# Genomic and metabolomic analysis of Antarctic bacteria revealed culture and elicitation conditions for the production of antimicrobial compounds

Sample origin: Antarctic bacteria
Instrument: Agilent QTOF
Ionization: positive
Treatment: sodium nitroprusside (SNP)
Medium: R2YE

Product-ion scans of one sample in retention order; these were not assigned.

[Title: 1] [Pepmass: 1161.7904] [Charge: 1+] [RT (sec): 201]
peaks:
273.3112,1 396.8396,3 827.6494,2 898.6254,1 949.5850,1
1155.3923,1 1161.7959,100

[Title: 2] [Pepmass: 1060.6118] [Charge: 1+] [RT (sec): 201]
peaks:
154.0810,1 347.2747,1 553.2843,1 843.4869,1 1033.6578,1
1042.6132,1 1054.0413,1 1054.9424,1 1056.0973,1 1060.6135,100

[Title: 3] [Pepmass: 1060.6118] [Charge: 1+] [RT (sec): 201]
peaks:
57.9077,1 154.0822,5 366.1135,2 390.0753,1 413.9755,1
675.7087,1 859.5095,1 941.9052,1 1020.5161,1 1029.6882,1
1032.6019,2 1053.7090,1 1054.4716,1 1055.9644,1 1060.6150,100

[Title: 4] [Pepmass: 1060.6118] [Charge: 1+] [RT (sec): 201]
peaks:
219.1774,1 236.1300,1 433.3049,1 462.2911,1 519.3338,2
560.3669,1 645.3839,1 720.4405,1 756.8506,2 929.6255,1
988.6768,1 997.4375,1 1016.5936,1 1032.6118,1 1033.6226,1
1054.1121,1 1054.5151,1 1060.6150,100

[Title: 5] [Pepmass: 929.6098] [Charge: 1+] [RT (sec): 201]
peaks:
926.8958,1 929.6160,100

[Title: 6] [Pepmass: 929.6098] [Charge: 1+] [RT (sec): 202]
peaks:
57.0324,1 117.0861,1 140.0695,1 357.7656,1 929.6168,100

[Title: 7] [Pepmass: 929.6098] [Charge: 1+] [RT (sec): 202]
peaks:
59.0480,1 101.0938,1 117.0890,1 178.0412,1 385.2124,1
598.4867,1 659.3554,1 767.5581,1 929.6165,100

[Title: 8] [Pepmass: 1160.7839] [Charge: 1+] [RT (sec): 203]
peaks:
115.0845,1 377.2003,1 597.7139,1 683.3571,1 684.3700,1
806.6622,2 986.3090,1 1088.3680,1 1146.3639,1 1154.3724,1
1154.5958,1 1155.4194,1 1160.7949,100

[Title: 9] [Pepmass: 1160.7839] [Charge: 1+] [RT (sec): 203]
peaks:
417.2386,1 474.4955,1 498.2708,1 683.3836,1 700.5028,1
794.4417,1 839.6595,1 914.6835,1 995.7064,1 1013.7866,1
1121.0874,1 1125.7689,1 1143.8368,1 1153.5267,1 1154.4900,1
1160.7914,100

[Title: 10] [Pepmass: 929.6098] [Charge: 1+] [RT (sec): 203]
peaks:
274.2415,4 924.4996,1 924.6453,1 929.6146,100

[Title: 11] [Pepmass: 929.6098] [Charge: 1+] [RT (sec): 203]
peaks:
59.0503,3 175.1268,2 474.4447,2 638.4717,1 787.6147,1
929.6176,100

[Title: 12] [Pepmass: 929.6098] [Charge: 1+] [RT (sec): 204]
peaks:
101.0902,1 119.0806,1 291.2249,1 307.2662,1 353.3553,3
449.2828,2 462.3674,1 512.3470,1 583.3194,1 767.5501,2
771.6459,1 884.9397,1 924.9114,1 929.6173,100

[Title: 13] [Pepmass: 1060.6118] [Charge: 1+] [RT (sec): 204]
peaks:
379.2292,1 518.0533,1 731.4294,1 788.8488,1 1053.9336,2
1054.8527,1 1056.5266,1 1058.3127,1 1060.6140,100

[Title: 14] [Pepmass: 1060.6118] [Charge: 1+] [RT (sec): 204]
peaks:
154.0836,1 170.0721,1 357.2297,1 415.0316,1 579.3011,1
672.4031,1 882.0490,1 935.0520,1 986.5845,1 1016.6046,2
1055.5681,1 1057.0215,1 1057.7968,1 1060.6138,100

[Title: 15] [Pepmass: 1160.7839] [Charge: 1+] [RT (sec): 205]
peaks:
64.9152,2 683.3591,1 691.3798,1 940.8130,1 1018.9893,1
1153.8551,1 1154.2310,1 1158.9111,1 1160.7928,100

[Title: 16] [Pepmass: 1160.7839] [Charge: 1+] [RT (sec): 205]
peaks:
101.0689,2 180.8313,3 302.2179,1 319.7350,2 466.4999,1
468.4651,2 515.9932,1 677.6193,1 767.6283,1 795.5922,1
1120.0223,1 1153.7155,1 1155.1117,1 1160.7921,100

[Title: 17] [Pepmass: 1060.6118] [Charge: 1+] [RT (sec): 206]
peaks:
140.0682,1 256.2708,1 644.3943,1 759.1149,2 925.7069,1
1016.5941,1 1055.3800,1 1055.5536,1 1055.6720,1 1056.4568,1
1058.0022,1 1060.6161,100

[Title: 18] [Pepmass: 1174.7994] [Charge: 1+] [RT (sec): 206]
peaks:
254.1133,3 614.3590,1 645.3925,1 824.4346,1 870.6218,1
912.6182,1 944.6768,1 1060.3734,1 1060.6323,1 1131.7258,1
1146.7827,1 1167.4500,3 1174.7994,100

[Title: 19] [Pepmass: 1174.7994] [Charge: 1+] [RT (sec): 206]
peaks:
87.0434,3 117.0968,4 245.1782,3 306.9384,3 402.2139,4
407.3075,3 431.2410,3 475.3084,4 481.4815,3 524.3040,5
601.3359,3 668.5187,7 838.4671,3 852.4983,3 853.4756,3
937.7391,3 1020.2483,4 1174.8088,100

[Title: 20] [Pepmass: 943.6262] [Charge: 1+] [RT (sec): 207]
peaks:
803.4548,1 943.6313,100

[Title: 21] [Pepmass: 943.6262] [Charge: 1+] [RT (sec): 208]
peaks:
940.7710,1 943.6326,100

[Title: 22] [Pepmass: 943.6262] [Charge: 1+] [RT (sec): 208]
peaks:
59.0466,1 115.0759,1 340.3544,1 673.3958,1 943.6339,100

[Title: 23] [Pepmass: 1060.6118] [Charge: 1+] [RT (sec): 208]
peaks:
316.8142,1 445.2816,2 846.6131,1 1016.6681,1 1054.0890,1
1055.2151,1 1055.2762,1 1056.5265,1 1056.9648,1 1058.3615,1
1060.6190,100

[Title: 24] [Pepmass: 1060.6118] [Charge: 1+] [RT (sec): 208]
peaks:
96.0461,1 140.0646,5 274.1663,1 391.0603,1 655.3483,1
765.0786,2 822.8104,1 985.1684,1 1002.7521,1 1016.5959,1
1053.9281,1 1054.0701,2 1054.8076,1 1055.0547,1 1057.4821,1
1060.6172,100

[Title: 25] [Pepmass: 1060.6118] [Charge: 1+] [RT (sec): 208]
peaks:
140.0669,6 141.0746,2 154.0755,1 158.9645,2 332.1963,2
402.0266,1 423.8194,1 448.2474,2 533.3373,1 536.3283,1
745.4293,1 773.0682,2 773.3951,1 803.5018,1 1016.5490,2
1016.5868,4 1017.5994,1 1060.6156,100

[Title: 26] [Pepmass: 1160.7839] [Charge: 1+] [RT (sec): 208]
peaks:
84.0325,3 273.0991,2 914.6401,2 929.0980,1 939.6673,2
1072.7617,1 1130.7705,2 1148.3782,1 1155.0662,1 1155.7257,1
1157.1686,1 1158.8123,1 1160.7893,100

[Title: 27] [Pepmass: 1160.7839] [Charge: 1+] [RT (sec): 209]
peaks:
57.0687,3 214.1129,1 260.8895,2 435.2059,2 554.3992,1
631.3448,1 668.1211,1 789.0126,1 1015.7692,1 1092.7751,1
1118.9114,2 1156.3822,2 1158.4409,1 1160.7926,100

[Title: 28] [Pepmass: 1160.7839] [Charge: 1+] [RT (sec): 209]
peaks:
59.0478,3 99.0780,3 142.0490,3 157.1213,3 242.2795,2
377.2054,2 379.2231,4 434.2649,2 479.2903,4 759.4777,5
794.4708,3 825.6268,2 839.4727,3 943.6568,2 1013.7428,2
1144.8292,2 1154.9250,2 1160.7883,100

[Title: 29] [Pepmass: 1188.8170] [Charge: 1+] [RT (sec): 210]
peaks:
408.2054,1 593.6624,1 1041.7312,1 1188.8269,100

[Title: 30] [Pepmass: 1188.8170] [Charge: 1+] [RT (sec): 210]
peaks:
880.6899,1 1188.8265,100

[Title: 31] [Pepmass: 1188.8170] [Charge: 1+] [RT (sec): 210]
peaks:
57.0324,1 117.0934,1 362.2015,1 433.2759,1 479.3081,1
512.2538,1 592.3145,1 596.3353,1 626.3761,1 838.4633,1
839.3988,1 878.6713,1 951.7089,1 1041.7517,1 1042.7603,1
1144.7822,1 1183.7336,1 1188.8276,100

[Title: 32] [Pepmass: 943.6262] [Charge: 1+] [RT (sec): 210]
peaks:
541.8678,1 815.1588,1 937.6332,1 943.6365,100

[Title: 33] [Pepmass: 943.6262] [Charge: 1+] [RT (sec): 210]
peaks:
59.0628,1 87.0391,2 115.1293,1 233.1673,1 377.2473,1
401.9491,1 713.2476,1 938.0463,1 943.6321,100

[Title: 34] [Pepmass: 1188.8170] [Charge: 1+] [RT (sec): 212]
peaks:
155.9397,1 365.8752,1 368.2799,1 443.8467,1 1046.5345,1
1173.5966,1 1182.3217,1 1188.8210,100

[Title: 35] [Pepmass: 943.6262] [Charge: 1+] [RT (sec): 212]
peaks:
57.0356,2 233.1717,3 762.2706,1 869.5629,1 873.4515,1
938.3654,1 943.6298,100

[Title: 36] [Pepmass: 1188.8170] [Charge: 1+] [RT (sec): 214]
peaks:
175.1291,1 951.7618,1 1041.7318,1 1127.8585,1 1161.1873,1
1181.5635,1 1182.1829,1 1182.3237,1 1184.5249,1 1188.8258,100

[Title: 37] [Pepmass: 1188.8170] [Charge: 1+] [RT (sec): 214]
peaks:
96.0707,1 117.0900,2 215.1426,1 324.6705,1 514.7531,1
581.9445,1 615.3483,1 795.5337,1 802.0885,2 941.7147,1
995.7463,1 997.7125,1 1023.7307,1 1041.7661,1 1162.5286,1
1184.7986,1 1188.8297,100

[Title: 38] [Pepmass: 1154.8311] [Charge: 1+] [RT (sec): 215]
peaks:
393.2322,1 641.9014,1 922.1130,1 987.8195,2 1149.1038,2
1150.4518,1 1150.6069,1 1152.0946,1 1153.1278,1 1154.8340,100

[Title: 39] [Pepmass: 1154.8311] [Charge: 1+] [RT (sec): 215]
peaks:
225.8900,1 240.2440,1 423.2710,2 479.3811,2 626.5495,2
676.4175,3 753.5810,2 897.6831,1 921.3782,1 937.7073,3
1015.5711,1 1147.4745,1 1147.8967,1 1147.9905,1 1149.9246,2
1149.9948,1 1154.8402,100

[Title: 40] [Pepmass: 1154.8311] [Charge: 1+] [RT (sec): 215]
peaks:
87.0425,2 88.0433,3 121.0661,2 207.0569,4 438.2482,2
460.3553,2 544.3096,4 588.3700,10 643.3644,2 753.4425,2
941.2817,2 1023.7344,2 1041.8220,2 1071.8934,2 1074.6088,2
1098.7543,2 1148.9163,2 1154.8387,100

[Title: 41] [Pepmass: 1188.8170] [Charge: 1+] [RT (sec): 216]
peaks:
244.1287,3 319.7503,1 547.3182,1 976.7863,2 977.6929,1
1041.7200,1 1181.6348,1 1181.7183,1 1182.3473,1 1182.5732,1
1188.8245,100

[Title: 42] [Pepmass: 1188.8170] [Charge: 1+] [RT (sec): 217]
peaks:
115.0777,2 157.1250,1 268.0709,1 293.2166,1 362.1938,1
655.6048,1 672.9037,1 811.4602,1 821.4318,2 899.6901,1
943.6574,2 997.7113,2 1016.9870,2 1142.6742,1 1156.5397,2
1180.2202,1 1183.2511,1 1188.8228,100

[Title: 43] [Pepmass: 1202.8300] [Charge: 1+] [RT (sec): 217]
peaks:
501.2748,3 512.3118,2 592.3255,1 705.4055,2 921.5988,2
932.2411,1 945.6693,2 1148.1458,2 1153.8315,1 1172.0029,2
1196.0958,1 1196.9570,1 1199.9022,1 1202.8374,100

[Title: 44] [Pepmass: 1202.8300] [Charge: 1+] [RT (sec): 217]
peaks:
548.2961,3 559.5381,1 560.5138,1 609.0959,3 682.5387,1
1009.8260,1 1134.0323,2 1161.4468,1 1184.8453,1 1196.2035,1
1196.2996,1 1196.8733,1 1197.6852,1 1202.8372,100

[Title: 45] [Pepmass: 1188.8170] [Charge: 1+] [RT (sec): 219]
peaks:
59.0473,2 942.6769,1 1148.4320,1 1185.3779,1 1188.8175,100

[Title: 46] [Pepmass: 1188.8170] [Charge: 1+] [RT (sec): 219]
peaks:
132.1006,1 203.0281,1 224.0907,2 420.1393,1 541.1506,2
682.5220,2 1012.8700,1 1024.2982,1 1106.5085,1 1143.4697,2
1174.8367,1 1181.6058,1 1182.5676,1 1183.5333,1 1188.8195,100

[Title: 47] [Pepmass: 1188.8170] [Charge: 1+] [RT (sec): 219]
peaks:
200.9852,1 323.1917,1 501.2694,1 602.3528,1 700.9579,1
734.4604,1 855.5897,1 995.7285,1 997.7137,1 1041.6954,1
1041.7540,2 1041.7955,1 1076.7264,2 1144.8661,1 1146.4877,1
1182.2966,1 1182.5110,1 1188.8234,100

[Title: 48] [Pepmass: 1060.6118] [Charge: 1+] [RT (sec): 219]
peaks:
237.0604,1 387.9038,1 889.5074,1 926.3682,2 1047.8086,1
1056.0703,1 1058.1874,1 1058.8831,1 1060.6110,100

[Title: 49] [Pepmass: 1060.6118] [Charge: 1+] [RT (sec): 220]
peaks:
306.1305,1 374.1035,1 447.2185,2 592.2207,1 634.3808,2
658.3831,2 804.6482,1 860.3185,1 877.6054,1 889.5280,1
931.5001,1 949.0158,2 1054.2094,1 1060.6141,100

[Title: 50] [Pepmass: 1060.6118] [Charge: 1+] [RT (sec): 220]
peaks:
95.0123,3 128.0747,2 147.0340,2 147.0937,2 154.0802,2
603.2204,1 613.0258,2 649.9940,2 776.4180,2 827.6319,2
847.5367,2 890.5390,2 931.5739,1 1016.5630,3 1032.6184,2
1042.5737,2 1054.3456,2 1060.6119,100

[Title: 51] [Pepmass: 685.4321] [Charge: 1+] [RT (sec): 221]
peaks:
682.3107,1 685.4371,100

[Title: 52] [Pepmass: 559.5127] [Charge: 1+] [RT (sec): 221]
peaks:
559.3715,9 559.4517,11 559.5151,100 559.5724,5 559.9157,1

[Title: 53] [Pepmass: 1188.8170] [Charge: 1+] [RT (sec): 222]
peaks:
380.2058,3 530.3542,5 848.5751,2 869.8809,18 1147.1342,4
1188.8251,100

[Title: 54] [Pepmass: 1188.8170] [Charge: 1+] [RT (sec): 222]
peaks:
106.9723,1 480.1878,6 526.5391,2 556.4519,2 762.2606,1
906.6583,5 1063.7871,5 1154.9000,1 1185.3447,1 1188.8190,100

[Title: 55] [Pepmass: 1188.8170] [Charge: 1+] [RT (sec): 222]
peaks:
240.2595,3 301.1631,7 378.2390,12 445.2824,5 446.2679,4
472.2902,3 716.1724,11 850.8026,4 947.6757,2 981.6428,8
990.6340,5 998.7276,4 1023.7327,4 1041.7640,3 1060.6003,2
1145.8228,3 1172.8185,4 1188.8241,100

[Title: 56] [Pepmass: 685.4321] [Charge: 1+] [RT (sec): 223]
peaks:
685.4387,100 685.5845,1 685.6718,1

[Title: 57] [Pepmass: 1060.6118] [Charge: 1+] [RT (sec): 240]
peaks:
76.8946,2 1054.0662,2 1054.9083,1 1060.6200,100

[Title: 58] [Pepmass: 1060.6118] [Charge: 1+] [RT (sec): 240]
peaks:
432.0673,1 792.3913,1 927.5548,3 942.0426,1 945.0809,1
970.5735,4 1058.9327,1 1060.6128,100

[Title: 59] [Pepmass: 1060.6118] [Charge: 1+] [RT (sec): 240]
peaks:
225.0893,5 338.2128,8 417.3807,1 489.2122,4 786.4616,2
864.4863,3 878.6528,3 946.5803,2 1016.5714,4 1032.6626,3
1033.6449,4 1045.3727,1 1047.9634,3 1057.4929,2 1058.2690,1
1060.6143,100

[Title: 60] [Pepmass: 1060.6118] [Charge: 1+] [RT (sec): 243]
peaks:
68.9632,1 325.8625,3 335.2118,2 733.0669,1 961.5762,1
1026.9080,2 1033.6228,1 1043.4738,1 1054.0359,1 1055.1895,1
1055.4478,1 1060.6156,100

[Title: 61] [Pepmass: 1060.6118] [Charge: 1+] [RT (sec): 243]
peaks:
99.0567,1 147.0211,1 634.3652,1 892.3081,2 1016.5629,1
1017.3992,2 1017.5640,1 1032.6105,1 1043.8057,1 1055.5939,1
1058.5375,1 1060.6124,100

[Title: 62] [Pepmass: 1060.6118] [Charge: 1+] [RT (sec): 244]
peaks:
123.1380,1 146.9373,1 146.9667,2 514.3265,1 632.4143,1
649.3349,1 660.4128,2 677.3525,1 731.4201,1 819.5335,2
869.4839,2 1016.5893,5 1017.5659,2 1017.6215,2 1018.1885,1
1032.6224,1 1042.5640,1 1060.6124,100

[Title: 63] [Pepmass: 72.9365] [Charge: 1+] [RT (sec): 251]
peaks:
55.9315,65 56.9413,100
